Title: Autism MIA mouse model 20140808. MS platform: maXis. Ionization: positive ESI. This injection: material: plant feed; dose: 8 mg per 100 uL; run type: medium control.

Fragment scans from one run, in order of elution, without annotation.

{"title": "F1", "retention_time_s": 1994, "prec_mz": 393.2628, "peakList": [[107.085, 216], [149.024, 511], [152.070, 255], [191.086, 216], [199.066, 244], [231.113, 255], [237.081, 227], [240.875, 233], [260.082, 290], [283.880, 346], [296.085, 403], [329.246, 267], [331.296, 290], [332.854, 227], [333.152, 233], [334.166, 301], [338.729, 295], [348.214, 295], [350.109, 238], [350.242, 267], [350.928, 227], [360.335, 244], [361.064, 318], [367.247, 386], [368.288, 290], [370.149, 227], [371.160, 250], [393.260, 999]]}

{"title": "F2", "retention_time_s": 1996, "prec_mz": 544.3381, "peakList": [[104.104, 426], [176.987, 344], [186.076, 360], [189.087, 410], [248.949, 360], [254.918, 360], [267.164, 336], [300.294, 344], [307.094, 369], [318.232, 311], [321.372, 319], [341.201, 328], [409.207, 410], [419.168, 311], [486.937, 360], [489.996, 377], [497.225, 377], [498.481, 999], [498.510, 532], [505.540, 524], [506.247, 377], [508.008, 385], [524.315, 344], [526.316, 393], [541.301, 344], [542.310, 311], [542.476, 843], [544.330, 540]]}

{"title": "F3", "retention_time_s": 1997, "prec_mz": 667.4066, "peakList": [[109.101, 296], [133.086, 307], [142.087, 260], [173.030, 266], [175.148, 242], [176.120, 325], [191.127, 225], [201.007, 225], [204.064, 230], [207.033, 384], [229.113, 236], [289.176, 290], [329.188, 290], [335.191, 242], [336.154, 290], [338.956, 378], [342.227, 390], [371.160, 999], [372.163, 431], [382.258, 343], [460.460, 278], [502.820, 266], [520.759, 331], [524.597, 396], [533.826, 248], [572.292, 272], [634.916, 296], [650.435, 290]]}

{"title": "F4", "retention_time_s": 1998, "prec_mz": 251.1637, "peakList": [[98.974, 165], [99.950, 141], [106.937, 162], [136.973, 139], [148.949, 159], [156.111, 141], [158.925, 139], [165.068, 150], [167.922, 139], [177.043, 156], [177.859, 159], [179.031, 153], [181.922, 127], [182.934, 136], [199.861, 124], [200.948, 153], [201.083, 130], [206.069, 144], [211.064, 165], [211.113, 133], [212.952, 141], [216.930, 133], [222.069, 136], [229.082, 339], [234.939, 168], [237.016, 139], [238.114, 136], [251.162, 999]]}

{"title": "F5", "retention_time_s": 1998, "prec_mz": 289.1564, "peakList": [[120.966, 123], [123.111, 105], [131.081, 150], [164.953, 135], [176.110, 102], [179.086, 108], [186.967, 138], [198.094, 144], [201.162, 155], [202.123, 114], [206.881, 96], [208.946, 96], [232.937, 99], [233.092, 141], [240.915, 102], [243.152, 105], [244.124, 153], [244.917, 90], [257.187, 150], [259.050, 117], [263.074, 176], [270.098, 120], [270.922, 96], [271.227, 90], [272.200, 90], [287.144, 99], [287.258, 147], [289.153, 999]]}

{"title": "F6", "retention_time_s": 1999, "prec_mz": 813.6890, "peakList": [[66.888, 225], [129.101, 247], [169.154, 247], [184.073, 999], [185.071, 209], [191.127, 209], [235.158, 296], [245.160, 214], [341.230, 225], [349.224, 247], [359.169, 247], [361.046, 241], [385.176, 203], [429.167, 214], [493.123, 236], [498.108, 252], [509.393, 258], [587.725, 214], [655.273, 269], [660.206, 241], [683.819, 230], [723.314, 214], [765.337, 236], [766.107, 203], [803.126, 230], [809.643, 203], [810.592, 214], [811.609, 241]]}

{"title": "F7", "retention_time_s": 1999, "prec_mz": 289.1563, "peakList": [[91.055, 313], [131.097, 366], [135.122, 286], [138.924, 400], [141.027, 260], [165.081, 246], [171.105, 340], [179.081, 266], [195.073, 333], [198.158, 253], [203.088, 246], [210.966, 233], [213.083, 233], [220.935, 240], [221.024, 353], [231.110, 240], [233.089, 639], [234.095, 519], [234.119, 313], [237.877, 360], [246.073, 393], [251.100, 246], [259.915, 306], [271.885, 300], [275.149, 253], [287.238, 253], [287.278, 506], [289.153, 999]]}

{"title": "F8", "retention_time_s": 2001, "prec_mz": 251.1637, "peakList": [[77.974, 95], [97.104, 101], [136.048, 114], [140.924, 108], [151.076, 93], [158.926, 110], [172.011, 95], [174.972, 114], [181.056, 108], [191.953, 137], [198.934, 118], [208.939, 120], [211.756, 127], [214.919, 114], [216.935, 93], [218.080, 106], [219.094, 97], [221.151, 99], [223.144, 137], [226.124, 95], [229.086, 97], [230.926, 108], [232.925, 91], [233.107, 110], [234.931, 163], [234.953, 114], [246.095, 103], [251.163, 999]]}

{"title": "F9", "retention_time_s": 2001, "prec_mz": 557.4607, "peakList": [[117.074, 252], [147.100, 274], [155.089, 247], [200.934, 236], [202.168, 252], [226.014, 313], [269.172, 291], [276.126, 285], [277.178, 357], [278.992, 236], [353.003, 252], [391.015, 258], [409.147, 362], [425.672, 241], [433.240, 241], [436.708, 247], [443.840, 280], [446.257, 296], [459.343, 263], [463.337, 252], [464.828, 313], [480.777, 247], [493.203, 247], [501.381, 252], [504.320, 252], [505.210, 258], [534.125, 263], [557.453, 999]]}

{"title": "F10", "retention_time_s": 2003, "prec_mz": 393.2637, "peakList": [[124.958, 172], [125.003, 158], [149.022, 172], [149.041, 165], [167.038, 168], [168.067, 165], [172.952, 158], [192.956, 147], [195.118, 140], [227.085, 168], [267.102, 154], [279.228, 151], [286.871, 140], [293.178, 158], [304.225, 144], [335.152, 193], [335.191, 158], [335.228, 175], [339.796, 200], [341.117, 172], [346.897, 140], [361.121, 158], [367.252, 263], [373.236, 161], [387.213, 207], [390.299, 154], [391.244, 266], [393.261, 999]]}

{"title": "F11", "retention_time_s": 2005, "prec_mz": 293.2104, "peakList": [[133.101, 547], [139.107, 315], [179.068, 358], [221.157, 452], [223.119, 400], [229.080, 368], [230.886, 273], [235.100, 473], [247.082, 463], [247.141, 589], [249.222, 337], [257.183, 505], [258.871, 358], [259.063, 431], [259.202, 379], [263.116, 473], [265.110, 252], [266.154, 442], [271.083, 547], [273.204, 536], [275.197, 999], [276.159, 315], [276.196, 347], [277.185, 547], [277.214, 505], [285.031, 263], [289.207, 536], [291.188, 305]]}

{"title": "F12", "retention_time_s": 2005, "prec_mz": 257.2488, "peakList": [[117.089, 210], [123.113, 379], [131.108, 536], [131.854, 452], [136.931, 421], [141.023, 294], [152.949, 305], [172.941, 347], [177.091, 400], [185.134, 379], [186.144, 610], [201.120, 463], [201.928, 389], [211.166, 473], [216.918, 431], [222.152, 620], [233.062, 242], [234.936, 999], [236.151, 442], [241.122, 379], [249.938, 410], [251.068, 473], [252.950, 95], [257.248, 410]]}

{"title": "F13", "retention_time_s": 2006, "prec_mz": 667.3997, "peakList": [[118.085, 166], [182.040, 173], [184.075, 347], [198.172, 196], [239.165, 162], [304.024, 166], [319.151, 192], [325.220, 173], [328.082, 185], [333.181, 162], [351.182, 313], [369.243, 170], [371.165, 999], [373.155, 366], [373.225, 170], [387.178, 177], [403.230, 177], [411.875, 204], [431.280, 158], [455.174, 177], [505.134, 249], [584.331, 170], [655.141, 264], [657.439, 245], [664.395, 204], [665.431, 222], [665.471, 189], [665.604, 162]]}

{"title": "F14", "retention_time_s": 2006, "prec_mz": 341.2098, "peakList": [[55.005, 202], [107.949, 127], [119.012, 133], [121.102, 192], [131.088, 130], [132.962, 147], [143.090, 178], [155.099, 154], [171.081, 192], [199.100, 154], [235.094, 137], [240.098, 120], [241.113, 137], [278.202, 178], [279.225, 120], [287.012, 154], [292.313, 150], [294.047, 195], [302.141, 209], [309.171, 168], [315.170, 150], [319.215, 157], [321.244, 120], [321.340, 171], [323.147, 127], [334.177, 123], [339.248, 188], [341.205, 999]]}

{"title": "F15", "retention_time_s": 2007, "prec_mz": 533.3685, "peakList": [[125.000, 165], [135.108, 125], [147.112, 120], [172.118, 120], [176.985, 125], [184.070, 229], [189.043, 109], [208.038, 123], [225.255, 130], [240.094, 112], [251.160, 109], [251.201, 141], [252.903, 109], [273.110, 115], [307.227, 117], [353.294, 104], [368.689, 107], [386.165, 104], [386.700, 155], [425.237, 168], [445.752, 181], [471.289, 146], [493.171, 141], [514.781, 112], [528.125, 123], [531.349, 181], [531.390, 112], [533.365, 999]]}

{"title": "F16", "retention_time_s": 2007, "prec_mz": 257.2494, "peakList": [[133.049, 581], [148.101, 864], [163.984, 540], [188.101, 540], [199.957, 594], [205.194, 486], [209.147, 310], [216.040, 122], [216.945, 608], [216.968, 715], [219.027, 999], [220.211, 500], [222.146, 446], [223.099, 365], [224.154, 608], [227.025, 365], [229.124, 432], [230.929, 324], [232.922, 500], [234.951, 392], [236.940, 446], [241.113, 608], [245.141, 891]]}

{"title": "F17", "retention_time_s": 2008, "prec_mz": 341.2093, "peakList": [[136.985, 77], [159.002, 83], [171.115, 95], [181.962, 85], [182.128, 105], [229.061, 87], [234.905, 64], [255.118, 99], [279.235, 110], [295.902, 151], [300.149, 41], [306.213, 50], [316.050, 108], [316.152, 87], [316.202, 91], [323.196, 110], [326.229, 60], [328.060, 81], [337.223, 79], [337.259, 43], [339.136, 68], [339.195, 60], [339.290, 46], [341.206, 999]]}

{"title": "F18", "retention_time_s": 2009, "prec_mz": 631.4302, "peakList": [[203.094, 52], [223.925, 47], [241.156, 60], [247.107, 50], [275.165, 52], [294.132, 48], [316.925, 56], [317.178, 690], [318.182, 112], [320.228, 48], [334.959, 48], [335.190, 999], [335.291, 53], [335.323, 57], [336.137, 54], [336.193, 234], [336.232, 58], [353.199, 460], [354.200, 317], [371.212, 77], [475.254, 47], [529.391, 47], [587.754, 47], [595.403, 295], [596.406, 234], [613.415, 470], [614.417, 169], [631.424, 299]]}

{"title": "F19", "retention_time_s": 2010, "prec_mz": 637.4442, "peakList": [[158.995, 36], [235.128, 36], [240.973, 36], [245.222, 42], [248.099, 36], [267.177, 44], [278.149, 44], [285.686, 39], [321.179, 35], [323.202, 100], [336.803, 41], [339.183, 50], [340.199, 39], [341.017, 40], [341.206, 999], [342.210, 229], [343.177, 39], [343.221, 79], [347.683, 38], [481.208, 36], [486.748, 41], [487.222, 38], [552.478, 42], [559.019, 40], [599.386, 46], [600.280, 39], [616.864, 39], [617.398, 41]]}

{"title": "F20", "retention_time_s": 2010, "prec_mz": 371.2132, "peakList": [[133.104, 463], [140.108, 389], [163.013, 473], [177.130, 536], [187.057, 400], [188.999, 515], [197.115, 589], [201.168, 484], [202.123, 431], [217.191, 410], [229.019, 389], [237.114, 400], [245.063, 389], [259.124, 578], [279.234, 400], [302.120, 463], [321.358, 389], [333.261, 505], [335.186, 999], [336.196, 389], [344.150, 494], [352.189, 442], [353.202, 410], [353.238, 463], [354.214, 494], [356.186, 431], [369.262, 410], [369.303, 410]]}

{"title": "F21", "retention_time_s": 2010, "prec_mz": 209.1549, "peakList": [[91.055, 270], [109.101, 264], [114.033, 337], [124.050, 270], [124.068, 270], [130.040, 331], [133.060, 522], [140.961, 264], [142.063, 662], [149.076, 281], [150.080, 298], [151.070, 999], [152.072, 404], [154.031, 309], [157.012, 281], [158.053, 292], [158.076, 797], [164.101, 270], [165.089, 326], [168.098, 281], [169.055, 286], [177.105, 775], [181.056, 443], [185.052, 275], [186.108, 876], [195.067, 511], [199.061, 713], [203.058, 415]]}

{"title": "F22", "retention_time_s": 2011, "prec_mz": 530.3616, "peakList": [[104.107, 242], [140.848, 366], [151.120, 307], [163.015, 340], [223.057, 242], [233.064, 359], [235.155, 242], [263.232, 242], [279.155, 411], [314.281, 255], [318.185, 261], [335.902, 307], [350.206, 307], [359.150, 333], [377.243, 287], [379.731, 353], [401.144, 353], [419.800, 268], [454.135, 268], [463.264, 261], [472.306, 353], [482.531, 268], [483.169, 274], [496.379, 242], [513.130, 340], [527.827, 307], [528.257, 242], [530.356, 999]]}

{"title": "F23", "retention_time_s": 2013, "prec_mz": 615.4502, "peakList": [[135.117, 14], [160.088, 14], [182.104, 15], [185.090, 13], [189.089, 14], [247.745, 16], [299.182, 27], [301.215, 115], [301.254, 15], [302.215, 24], [303.210, 16], [317.200, 32], [319.224, 999], [320.227, 276], [321.201, 13], [321.233, 18], [337.222, 42], [338.221, 20], [341.205, 22], [485.761, 15], [579.425, 30], [579.504, 13], [593.545, 15], [597.431, 20], [598.440, 14], [599.434, 13], [612.362, 14], [613.399, 14]]}

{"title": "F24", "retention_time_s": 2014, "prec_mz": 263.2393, "peakList": [[79.916, 366], [95.082, 353], [127.034, 609], [133.033, 524], [149.058, 670], [162.952, 475], [163.145, 366], [174.982, 195], [177.022, 500], [189.163, 439], [191.138, 268], [211.073, 488], [213.095, 683], [215.109, 256], [215.909, 268], [223.104, 573], [223.125, 268], [230.155, 536], [243.220, 695], [244.220, 451], [261.119, 561], [261.222, 463], [263.236, 999]]}

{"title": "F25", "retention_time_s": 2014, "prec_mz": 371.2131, "peakList": [[109.103, 542], [125.094, 795], [158.992, 575], [169.058, 897], [171.097, 762], [175.145, 677], [199.058, 846], [214.045, 575], [221.112, 779], [233.219, 609], [243.062, 592], [249.074, 660], [301.166, 999], [315.141, 795], [317.178, 626], [324.335, 643], [329.199, 609], [335.190, 643], [349.785, 694], [350.023, 592], [351.181, 626], [353.199, 863], [353.268, 711], [355.282, 711], [367.254, 931], [368.070, 609], [369.170, 694], [369.227, 711]]}

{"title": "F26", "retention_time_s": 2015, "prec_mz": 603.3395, "peakList": [[95.047, 123], [158.995, 197], [161.144, 116], [162.094, 125], [183.082, 128], [187.035, 113], [195.001, 121], [203.053, 167], [219.786, 125], [262.039, 130], [276.996, 135], [319.190, 295], [319.216, 182], [329.206, 116], [423.266, 202], [441.282, 298], [453.711, 116], [458.251, 125], [462.245, 118], [476.273, 155], [539.311, 379], [540.333, 135], [555.291, 377], [556.297, 226], [589.409, 150], [601.284, 241], [601.359, 116], [603.336, 999]]}

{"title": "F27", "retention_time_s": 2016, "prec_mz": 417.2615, "peakList": [[107.088, 125], [137.022, 116], [156.033, 220], [158.997, 172], [173.012, 140], [220.743, 146], [244.124, 129], [261.138, 134], [266.153, 146], [273.196, 118], [284.135, 121], [307.139, 123], [317.176, 310], [319.226, 652], [320.227, 205], [326.169, 151], [330.041, 116], [333.163, 118], [333.664, 121], [335.191, 185], [353.201, 370], [355.695, 121], [375.329, 138], [380.856, 142], [382.719, 127], [407.780, 118], [415.727, 123], [417.256, 999]]}

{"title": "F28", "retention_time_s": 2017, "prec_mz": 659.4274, "peakList": [[202.120, 251], [215.123, 323], [248.945, 241], [251.166, 241], [254.182, 261], [279.212, 251], [317.178, 241], [318.239, 319], [335.189, 999], [336.195, 212], [341.204, 734], [341.308, 217], [351.103, 227], [353.198, 449], [353.242, 275], [364.686, 212], [365.190, 290], [367.182, 309], [381.287, 227], [383.219, 348], [394.195, 227], [417.265, 343], [492.160, 232], [501.194, 217], [504.253, 241], [558.323, 251], [615.338, 222], [659.428, 290]]}

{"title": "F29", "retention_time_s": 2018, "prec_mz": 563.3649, "peakList": [[110.972, 290], [163.147, 308], [175.153, 279], [240.107, 337], [241.063, 366], [269.176, 447], [270.278, 337], [272.027, 325], [274.170, 325], [277.085, 314], [282.281, 290], [317.182, 540], [333.170, 308], [335.193, 796], [336.205, 279], [339.227, 343], [353.193, 349], [353.251, 290], [404.725, 378], [413.790, 279], [419.319, 285], [439.755, 308], [491.124, 290], [494.174, 343], [560.362, 395], [561.258, 285], [561.486, 320], [563.360, 999]]}

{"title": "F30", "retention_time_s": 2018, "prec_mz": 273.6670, "peakList": [[123.113, 472], [147.115, 483], [151.110, 483], [155.037, 516], [155.084, 505], [160.118, 549], [162.946, 560], [174.943, 483], [181.056, 615], [181.118, 406], [183.174, 472], [184.044, 538], [184.075, 483], [198.965, 373], [211.984, 593], [213.066, 615], [216.064, 483], [217.076, 384], [219.103, 527], [224.080, 406], [228.147, 483], [232.934, 428], [238.132, 538], [247.087, 538], [248.096, 571], [264.754, 483], [266.125, 516], [271.125, 999]]}

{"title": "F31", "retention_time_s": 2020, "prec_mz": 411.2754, "peakList": [[67.031, 309], [81.062, 326], [97.966, 226], [133.001, 292], [136.075, 265], [139.046, 309], [143.014, 221], [152.068, 375], [156.037, 237], [163.152, 276], [173.090, 243], [245.216, 265], [246.991, 276], [247.029, 260], [270.160, 370], [282.184, 304], [289.159, 254], [314.993, 232], [341.207, 596], [343.792, 292], [354.222, 337], [368.189, 243], [371.171, 215], [374.763, 243], [390.313, 232], [409.250, 397], [409.318, 381], [411.273, 999]]}

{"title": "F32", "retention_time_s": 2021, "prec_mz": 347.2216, "peakList": [[115.953, 318], [147.119, 245], [159.120, 336], [163.078, 445], [195.913, 409], [203.034, 327], [231.167, 363], [249.118, 336], [250.249, 363], [251.156, 654], [251.315, 218], [255.035, 291], [279.241, 291], [283.023, 173], [288.216, 345], [289.196, 400], [293.143, 173], [300.290, 436], [300.890, 254], [303.182, 227], [303.220, 218], [308.102, 236], [308.262, 227], [322.700, 472], [328.243, 263], [331.172, 218], [345.202, 254], [347.218, 999]]}

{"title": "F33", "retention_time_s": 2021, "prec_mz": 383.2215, "peakList": [[110.974, 389], [133.070, 347], [194.166, 278], [207.133, 291], [222.057, 305], [241.091, 347], [242.132, 270], [270.153, 354], [297.121, 298], [313.192, 278], [317.171, 624], [318.256, 298], [331.228, 347], [332.698, 361], [333.275, 284], [335.188, 999], [335.250, 333], [336.186, 326], [337.219, 416], [341.208, 278], [345.191, 389], [353.194, 680], [353.223, 333], [354.208, 416], [360.244, 312], [365.191, 395], [367.429, 354], [368.272, 278]]}

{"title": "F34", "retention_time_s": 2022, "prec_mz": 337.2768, "peakList": [[95.086, 199], [105.001, 225], [105.095, 221], [107.052, 252], [123.117, 212], [152.013, 186], [159.115, 177], [169.832, 181], [209.087, 225], [209.187, 243], [223.964, 256], [235.152, 181], [238.083, 177], [239.118, 300], [245.088, 177], [253.865, 217], [265.881, 221], [279.265, 181], [289.135, 248], [290.900, 199], [299.102, 190], [315.120, 221], [317.182, 376], [322.853, 181], [323.200, 190], [331.212, 212], [335.189, 999], [335.258, 177]]}

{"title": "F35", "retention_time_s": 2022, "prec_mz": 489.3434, "peakList": [[137.059, 69], [145.050, 79], [150.099, 64], [164.071, 72], [232.251, 110], [235.131, 84], [272.122, 84], [317.175, 72], [317.214, 74], [365.144, 176], [383.169, 131], [384.232, 76], [385.151, 69], [401.172, 212], [402.172, 79], [419.180, 204], [424.180, 72], [425.179, 74], [435.490, 82], [442.276, 74], [463.144, 77], [477.177, 67], [486.291, 82], [487.092, 71], [487.138, 80], [487.311, 151], [487.346, 67], [489.338, 999]]}

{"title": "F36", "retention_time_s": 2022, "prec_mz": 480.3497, "peakList": [[125.009, 177], [184.074, 753], [185.074, 260], [199.094, 177], [242.123, 212], [251.163, 999], [252.171, 190], [257.238, 212], [270.078, 238], [281.086, 177], [285.284, 415], [292.997, 221], [293.058, 251], [297.283, 190], [300.204, 242], [335.188, 251], [341.196, 190], [342.201, 190], [353.029, 238], [365.088, 229], [409.730, 208], [417.365, 272], [425.331, 173], [452.801, 190], [460.707, 251], [461.283, 177], [471.286, 186], [477.276, 216]]}

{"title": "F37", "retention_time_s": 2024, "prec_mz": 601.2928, "peakList": [[124.055, 342], [159.000, 322], [173.014, 290], [189.013, 335], [191.028, 284], [191.187, 297], [203.054, 290], [212.146, 342], [226.085, 354], [244.139, 354], [288.172, 297], [311.062, 297], [423.276, 290], [433.277, 297], [434.238, 297], [438.263, 290], [453.195, 335], [455.157, 309], [463.276, 316], [468.406, 309], [471.292, 464], [495.223, 348], [530.321, 335], [530.353, 361], [531.301, 303], [555.288, 999], [585.331, 290], [598.303, 354]]}

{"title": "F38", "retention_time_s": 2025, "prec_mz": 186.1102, "peakList": [[81.915, 464], [106.877, 285], [115.964, 446], [119.088, 294], [126.063, 366], [128.097, 384], [131.099, 419], [132.996, 428], [140.997, 401], [141.068, 321], [142.988, 428], [143.998, 348], [145.933, 455], [146.000, 125], [151.005, 285], [151.072, 999], [157.020, 161], [158.083, 384], [171.075, 401], [174.972, 339], [176.090, 633]]}

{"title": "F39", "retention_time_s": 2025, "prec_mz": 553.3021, "peakList": [[137.010, 373], [137.052, 339], [149.131, 348], [184.077, 373], [229.074, 339], [257.251, 373], [258.139, 408], [262.926, 391], [341.209, 348], [349.179, 365], [360.444, 426], [363.165, 373], [365.157, 313], [366.089, 469], [373.797, 443], [375.248, 400], [393.181, 382], [458.716, 426], [463.230, 339], [492.805, 417], [513.347, 339], [518.375, 373], [529.497, 391], [539.426, 391], [542.329, 373], [550.269, 365], [551.335, 999], [551.397, 408]]}

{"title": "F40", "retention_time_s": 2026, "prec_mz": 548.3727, "peakList": [[95.086, 262], [110.100, 218], [115.966, 184], [125.134, 199], [137.110, 204], [184.073, 621], [205.117, 213], [212.926, 262], [235.161, 184], [252.160, 213], [274.157, 228], [276.970, 218], [319.223, 204], [322.271, 175], [329.174, 194], [366.923, 252], [379.185, 175], [394.333, 194], [405.005, 223], [414.167, 291], [423.156, 252], [426.506, 189], [481.126, 204], [531.182, 189], [545.342, 184], [546.338, 194], [546.452, 359], [548.373, 999]]}

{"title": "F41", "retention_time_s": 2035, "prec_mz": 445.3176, "peakList": [[137.058, 79], [184.078, 82], [192.079, 100], [211.067, 90], [229.197, 84], [278.159, 87], [281.119, 98], [286.009, 82], [304.138, 95], [306.108, 82], [320.193, 80], [321.825, 84], [327.156, 95], [344.759, 77], [351.875, 93], [379.223, 85], [397.043, 108], [401.166, 112], [401.303, 80], [402.162, 106], [418.326, 82], [419.180, 403], [420.187, 90], [421.167, 96], [437.180, 125], [438.192, 88], [443.148, 84], [445.312, 999]]}

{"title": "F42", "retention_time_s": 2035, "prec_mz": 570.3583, "peakList": [[50.999, 384], [127.146, 335], [152.054, 587], [163.015, 314], [170.151, 412], [184.073, 440], [187.103, 321], [279.231, 293], [302.887, 377], [334.867, 286], [345.213, 300], [348.076, 293], [367.364, 405], [373.170, 280], [396.037, 356], [403.161, 314], [422.714, 342], [436.757, 307], [452.263, 300], [462.792, 342], [487.783, 321], [501.140, 328], [511.289, 321], [528.339, 280], [546.802, 307], [548.892, 272], [551.103, 377], [570.354, 999]]}

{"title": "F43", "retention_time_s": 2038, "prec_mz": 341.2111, "peakList": [[85.969, 154], [129.040, 221], [135.119, 158], [143.130, 171], [145.158, 142], [157.097, 241], [163.013, 200], [169.019, 225], [187.972, 146], [190.015, 183], [193.126, 204], [195.115, 191], [197.132, 196], [199.153, 225], [223.066, 166], [229.110, 183], [230.110, 208], [230.932, 204], [231.092, 142], [242.913, 154], [247.079, 204], [277.138, 166], [279.235, 158], [325.220, 212], [339.148, 266], [339.180, 171], [339.363, 171], [341.210, 999]]}

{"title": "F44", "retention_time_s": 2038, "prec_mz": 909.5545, "peakList": [[137.134, 459], [166.056, 338], [198.971, 435], [205.157, 435], [223.146, 459], [258.053, 314], [269.125, 346], [283.017, 999], [318.072, 443], [327.189, 314], [335.348, 459], [341.300, 338], [413.936, 387], [440.736, 443], [441.780, 403], [463.033, 362], [467.791, 322], [470.160, 354], [519.290, 322], [520.351, 330], [532.324, 411], [588.333, 435], [628.542, 387], [654.449, 370], [694.549, 491], [776.941, 548], [868.756, 354], [909.559, 330]]}

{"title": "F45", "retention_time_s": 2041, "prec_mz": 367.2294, "peakList": [[118.921, 205], [131.083, 253], [138.100, 196], [152.075, 196], [160.083, 220], [161.132, 244], [164.923, 244], [179.089, 507], [182.091, 268], [222.093, 239], [255.090, 205], [272.059, 215], [273.189, 287], [273.268, 234], [278.235, 205], [282.304, 253], [283.308, 215], [285.179, 268], [294.183, 229], [299.164, 215], [349.205, 205], [349.231, 201], [350.224, 291], [351.297, 220], [365.176, 229], [365.213, 368], [365.265, 999], [367.225, 794]]}

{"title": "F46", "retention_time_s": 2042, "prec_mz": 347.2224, "peakList": [[111.905, 70], [118.074, 90], [122.100, 84], [123.047, 78], [125.865, 75], [131.006, 87], [154.011, 77], [172.037, 96], [177.022, 75], [182.099, 71], [184.093, 90], [191.108, 191], [215.024, 68], [229.077, 73], [244.170, 80], [247.097, 77], [278.979, 96], [291.121, 66], [315.205, 87], [319.208, 94], [321.169, 71], [324.672, 80], [328.287, 66], [329.708, 84], [334.017, 68], [334.177, 73], [345.190, 97], [347.220, 999]]}

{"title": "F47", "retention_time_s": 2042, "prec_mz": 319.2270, "peakList": [[105.071, 125], [147.112, 122], [159.120, 133], [169.097, 139], [180.188, 111], [187.150, 142], [188.163, 133], [189.139, 125], [202.058, 122], [205.114, 150], [218.124, 131], [223.105, 125], [247.160, 139], [259.092, 114], [275.188, 315], [278.979, 114], [280.238, 142], [287.154, 133], [289.150, 119], [290.178, 187], [301.214, 505], [302.223, 111], [303.227, 114], [307.158, 196], [313.139, 116], [317.101, 131], [317.203, 207], [319.224, 999]]}

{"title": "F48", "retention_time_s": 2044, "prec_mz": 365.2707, "peakList": [[75.948, 174], [108.052, 174], [111.980, 217], [121.102, 205], [149.022, 170], [165.091, 158], [184.077, 178], [185.066, 205], [194.133, 158], [212.132, 190], [215.158, 182], [217.053, 186], [218.109, 166], [237.087, 178], [261.100, 182], [272.217, 166], [281.106, 170], [311.189, 154], [334.169, 237], [336.865, 182], [340.239, 197], [345.195, 154], [345.273, 257], [347.262, 612], [348.259, 178], [363.197, 233], [363.254, 162], [365.270, 999]]}

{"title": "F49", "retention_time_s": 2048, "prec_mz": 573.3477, "peakList": [[149.014, 245], [149.836, 285], [162.120, 228], [172.139, 285], [177.093, 268], [184.071, 468], [232.063, 240], [244.052, 274], [265.051, 263], [299.057, 211], [347.019, 217], [359.897, 251], [370.934, 240], [385.332, 211], [415.264, 314], [426.760, 228], [434.237, 223], [435.108, 285], [461.856, 228], [470.669, 240], [475.431, 240], [507.151, 228], [532.191, 240], [554.644, 240], [556.327, 240], [571.297, 217], [571.402, 228], [573.344, 999]]}

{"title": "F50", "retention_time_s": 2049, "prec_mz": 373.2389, "peakList": [[122.054, 33], [133.097, 36], [135.118, 37], [151.110, 35], [159.110, 42], [174.196, 37], [176.073, 40], [176.094, 40], [197.828, 36], [214.132, 56], [227.133, 67], [245.135, 52], [261.833, 35], [269.924, 57], [279.231, 60], [289.200, 34], [304.204, 42], [313.153, 36], [335.184, 36], [336.321, 36], [337.208, 52], [349.123, 36], [353.270, 109], [359.007, 37], [370.233, 49], [371.164, 232], [371.226, 50], [373.235, 999]]}

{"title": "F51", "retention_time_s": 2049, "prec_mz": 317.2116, "peakList": [[117.067, 68], [119.088, 68], [121.975, 73], [133.111, 83], [134.941, 73], [144.098, 83], [159.120, 62], [163.018, 83], [177.167, 87], [186.131, 76], [190.083, 73], [198.088, 68], [199.962, 71], [214.144, 62], [216.096, 64], [224.908, 64], [229.055, 71], [265.159, 78], [267.922, 75], [269.115, 83], [274.756, 91], [287.170, 83], [289.149, 64], [290.905, 78], [301.214, 168], [302.068, 65], [315.190, 68], [317.209, 999]]}
